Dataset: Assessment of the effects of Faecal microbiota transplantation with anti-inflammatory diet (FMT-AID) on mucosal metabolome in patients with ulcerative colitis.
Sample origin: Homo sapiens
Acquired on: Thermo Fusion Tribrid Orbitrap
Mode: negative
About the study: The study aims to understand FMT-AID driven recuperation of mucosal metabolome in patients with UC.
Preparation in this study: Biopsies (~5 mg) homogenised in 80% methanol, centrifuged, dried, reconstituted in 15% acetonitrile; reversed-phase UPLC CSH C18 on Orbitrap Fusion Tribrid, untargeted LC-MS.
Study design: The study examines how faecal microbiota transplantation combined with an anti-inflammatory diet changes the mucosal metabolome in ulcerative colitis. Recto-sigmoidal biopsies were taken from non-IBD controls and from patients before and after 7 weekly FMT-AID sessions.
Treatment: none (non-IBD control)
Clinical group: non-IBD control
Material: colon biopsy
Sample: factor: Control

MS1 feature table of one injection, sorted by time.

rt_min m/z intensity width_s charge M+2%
0.14 75.0086 8.3e5 33 - -
0.17 91.0035 5.2e6 12 - -
0.20 112.9855 9.0e5 30 - -
0.23 91.0035 4.8e6 7 - -
0.26 173.9261 1.3e5 21 - -
0.32 116.9284 1.8e6 14 - -
0.32 89.0242 1.8e6 7 - -
0.35 91.0035 5.0e6 11 - -
0.35 207.9312 6.5e5 25 - -
0.35 96.9599 5.3e5 11 - -
0.41 116.9284 1.8e6 7 - -
0.41 89.0243 1.8e6 7 - -
0.41 117.9285 2.1e5 21 - -
0.44 115.9205 2.3e5 21 - -
0.44 100.9334 2.1e5 20 - -
0.44 144.9233 1.9e5 20 - -
0.47 116.9284 1.8e6 7 - -
0.49 304.9140 2.8e5 7 - -
0.49 386.9394 2.8e5 5 - -
0.49 275.9062 2.2e5 7 - -
0.52 158.9785 5.3e6 9 1 15
0.52 272.9591 3.3e6 5 - -
0.52 174.9560 2.7e6 9 1 1
0.52 288.9366 1.7e6 5 - -
0.52 159.9793 6.7e5 9 1 -
0.52 130.9835 5.6e5 9 1 13
0.55 226.9661 2.0e6 7 1 14
0.55 378.9149 8.0e5 5 - -
0.55 294.9535 7.8e5 7 - -
0.55 242.9435 5.9e5 7 1 -
0.55 394.8888 5.6e5 5 - -
0.55 310.9272 5.4e5 5 - -
0.55 242.9402 5.0e5 5 - -
0.55 362.9410 4.6e5 5 - -
0.55 227.9669 2.3e5 7 1 -
0.55 258.9176 1.9e5 9 - -
0.58 264.9346 2.5e6 7 - -
0.58 248.9606 1.6e6 7 - -
0.58 180.9730 1.2e6 9 - -
0.58 326.9012 1.7e5 5 - -
0.58 142.9960 1.6e5 7 - -
0.61 112.9854 1.2e7 7 1 -
0.61 280.9085 2.0e6 5 - -
0.61 196.9470 8.7e5 7 - -
0.61 130.9575 4.4e5 7 - -
0.61 212.9209 3.0e5 7 - -
0.61 366.8679 2.3e5 5 - -
0.61 222.0497 2.1e5 7 - -
0.61 298.8805 1.5e5 5 - -
0.64 225.0616 1.2e7 5 1 2
0.64 128.9594 3.1e6 5 - -
0.64 154.0620 1.1e6 7 - -
0.64 207.9992 1.0e6 7 - -
0.64 173.1043 9.8e5 7 - -
0.64 229.0232 3.8e5 5 - -
0.64 241.0919 3.2e5 5 - -
0.64 275.9562 2.2e5 7 - -
0.64 257.0655 1.9e5 11 - -
0.67 145.0618 1.0e7 7 1 -
0.67 140.0117 3.5e6 9 1 -
0.67 118.0508 2.5e6 5 - -
0.67 228.0642 2.4e6 7 1 -
0.67 131.0461 1.2e6 7 - -
0.67 179.0560 1.1e6 9 1 -
0.67 284.0988 9.8e5 5 - -
0.67 168.0430 7.0e5 11 - -
0.67 307.0735 4.9e5 7 - -
0.67 127.0511 4.4e5 5 - -
0.67 304.0709 2.7e5 7 - -
0.67 74.0245 2.6e5 7 - -
0.67 323.0779 2.4e5 7 - -
0.67 265.0267 2.1e5 7 - -
0.67 286.0811 1.9e5 5 - -
0.67 281.0310 1.6e5 9 - -
0.67 251.0871 1.4e5 7 - -
0.70 124.0072 1.6e7 9 1 4
0.70 218.0312 1.5e7 5 1 31
0.70 219.0276 1.2e7 5 - -
0.70 262.0382 1.1e7 5 - -
0.70 263.0346 7.6e6 5 - -
0.70 217.0348 7.1e6 5 1 22
0.70 261.0419 6.8e6 5 - -
0.70 221.0260 4.7e6 5 - -
0.70 128.0352 4.4e6 7 1 -
0.70 105.0170 4.2e6 7 1 14
0.70 147.0490 4.2e6 5 1 -
0.70 205.0140 4.1e6 5 - -
0.70 306.0452 3.1e6 5 - -
0.70 204.0176 3.0e6 5 - -
0.70 96.9694 3.0e6 5 - -
0.70 177.0190 2.9e6 5 - -
0.70 174.0241 2.3e6 5 1 85
0.70 260.0455 2.3e6 5 - -
0.70 175.0205 2.2e6 5 - -
0.70 102.0559 2.1e6 5 - -
0.70 305.0488 2.1e6 5 - -
0.70 293.0665 2.0e6 5 - -
0.70 104.0207 1.9e6 5 - -
0.70 307.0415 1.7e6 5 - -
0.70 216.0381 1.6e6 5 - -
